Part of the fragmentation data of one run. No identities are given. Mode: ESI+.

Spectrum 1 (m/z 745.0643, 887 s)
mass       Intensity
---------------------
463.1536   9
607.3177   14
608.2669   6
663.3933   100
664.3603   49
665.3412   12

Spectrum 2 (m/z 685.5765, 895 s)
mass       Intensity
---------------------
257.9594   25
282.0219   25
329.1602   78
348.9612   37
367.0219   25
376.0840   21
388.9277   22
415.1152   21
429.0931   38
429.3764   42
446.3016   22
469.2979   33
502.1782   26
541.3113   42
547.1779   27
567.1158   32
598.2831   45
603.2381   57
611.2410   30
612.2722   25
617.3342   25
629.0605   53
640.0906   28
640.3293   39
665.6187   100
667.2956   46
669.4292   40
683.4682   43

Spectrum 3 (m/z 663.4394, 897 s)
mass       Intensity
---------------------
199.0532   2
226.9628   2
227.1257   3
336.0985   2
336.9936   2
359.0535   2
362.9268   2
438.9905   2
443.0254   3
475.0820   2
481.1313   4
489.1824   4
495.0461   28
496.0992   11
521.3673   4
549.1636   3
550.2159   2
551.1910   68
552.2024   32
580.3250   7
581.2974   4
607.2943   100
608.2842   29
639.3345   3
644.3723   3
647.3184   4
648.4001   4
661.4293   57

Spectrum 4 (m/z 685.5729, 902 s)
mass       Intensity
---------------------
292.9575   30
332.9982   37
356.1164   42
371.0144   56
385.0829   42
405.2106   32
428.8882   61
429.2033   78
450.0537   31
512.3613   44
515.2563   36
541.3033   57
558.4612   34
586.1783   54
598.0546   39
604.2560   38
617.4976   34
618.3348   32
629.4170   48
639.5199   32
661.2405   53
665.5275   43
666.5211   61
667.0240   57
667.4457   75
668.4923   100
669.3016   32
683.4843   62

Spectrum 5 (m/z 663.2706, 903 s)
mass       Intensity
---------------------
283.2719   4
335.9596   7
405.0985   7
449.1087   5
489.3220   6
494.9667   15
495.1418   21
496.0831   17
517.2803   4
521.2493   7
521.4009   9
522.3646   6
549.1312   12
551.2053   95
552.2261   52
579.1749   9
579.4485   8
580.2711   4
589.2094   5
607.2903   100
608.0896   5
608.3292   13
635.4921   7
644.3926   6
644.6887   7
646.7164   6
661.1099   4
661.3932   87

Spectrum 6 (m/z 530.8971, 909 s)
mass       Intensity
---------------------
252.9595   15
258.9316   30
262.9916   17
273.1393   21
292.0221   15
321.0842   14
339.2717   16
341.0533   14
344.8889   61
346.0219   12
348.9621   10
358.9548   25
364.8969   10
369.0307   16
369.2008   20
370.0419   30
371.3029   14
404.3343   13
448.9915   100
469.0844   21
484.9435   15
487.2407   18
512.1213   28
512.7383   14
513.2104   17
514.3548   15
515.0140   25
529.3757   88

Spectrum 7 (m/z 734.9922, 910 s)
mass       Intensity
---------------------
235.9943   13
456.1857   100
457.1945   20
458.2635   5
474.2154   46
475.1993   14
478.2119   49
479.2310   13
480.1453   3
496.2118   14
497.2640   4
615.3489   3
651.3108   2
653.2057   4
654.2191   21
716.6355   3
733.4901   12

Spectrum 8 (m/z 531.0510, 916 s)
mass       Intensity
---------------------
194.9200   9
218.9614   9
222.9904   11
251.8831   9
252.9591   17
271.0531   7
305.8350   8
334.9594   12
338.8347   10
344.9073   27
368.9261   31
369.1721   90
403.0219   19
414.9904   12
418.0856   10
423.8568   10
449.0791   100
473.1526   9
484.1780   7
485.0518   8
486.1469   17
487.1983   22
496.3178   18
513.2206   36
514.3967   13
515.2368   20
529.0281   10
529.3208   54

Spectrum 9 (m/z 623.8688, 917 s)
mass       Intensity
---------------------
199.0122   41
270.8656   36
271.1171   28
309.0215   36
343.0509   51
363.0028   36
363.1465   27
366.9776   56
383.9592   26
402.9282   22
419.9594   45
422.1014   35
477.1789   29
494.1780   25
511.2090   29
513.0815   64
525.1785   22
543.1453   100
557.4750   33
579.1611   74
587.4167   35
588.1782   37
604.6600   34
605.2498   50
606.2507   26
606.8394   22
607.4905   27
620.5565   23

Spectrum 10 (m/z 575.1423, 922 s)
mass       Intensity
---------------------
175.0531   11
234.9905   8
249.0842   14
254.0533   9
316.9290   10
318.8969   12
326.9594   14
346.9977   20
353.1470   13
364.2109   12
370.0531   7
375.9592   6
403.0512   7
414.1787   10
431.0841   7
491.0720   8
493.1395   15
511.6782   7
516.9906   8
527.1470   14
529.2339   16
555.2983   12
556.4912   11
557.3655   8
558.4585   12
559.1477   13
559.4685   11
573.3430   100

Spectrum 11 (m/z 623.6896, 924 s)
mass       Intensity
---------------------
242.9906   24
333.2406   16
340.1381   44
341.0871   24
367.1625   60
375.0670   35
381.2092   21
384.2407   22
386.9905   40
390.9907   44
396.2404   18
405.1406   17
423.1477   37
436.9279   20
470.9904   21
513.1371   37
513.9285   20
539.2413   19
539.9908   44
545.1469   16
567.2767   18
577.3364   54
579.1700   100
604.5265   18
604.9612   41
605.2873   23
605.5295   19
607.4279   25

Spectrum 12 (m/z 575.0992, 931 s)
mass       Intensity
---------------------
185.0843   7
233.0838   5
252.9904   5
277.0530   13
281.9597   7
299.3032   4
314.2719   10
316.9283   4
322.8970   3
334.9290   7
347.1157   10
375.0863   7
392.9742   16
394.0543   8
404.0843   11
413.1652   13
471.2068   5
493.2399   9
494.1780   5
516.2720   7
519.3345   3
529.1268   11
530.0842   4
541.2743   10
542.3347   4
555.2750   17
556.3657   5
573.3329   100

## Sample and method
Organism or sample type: Fungi
Acquired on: amaZon X
Preparation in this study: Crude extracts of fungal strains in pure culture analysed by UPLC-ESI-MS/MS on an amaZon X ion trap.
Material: crude extract of pure fungal culture
Method: UPLC-ESI-MS/MS, amaZon X
Setting: root endosphere isolate
Project: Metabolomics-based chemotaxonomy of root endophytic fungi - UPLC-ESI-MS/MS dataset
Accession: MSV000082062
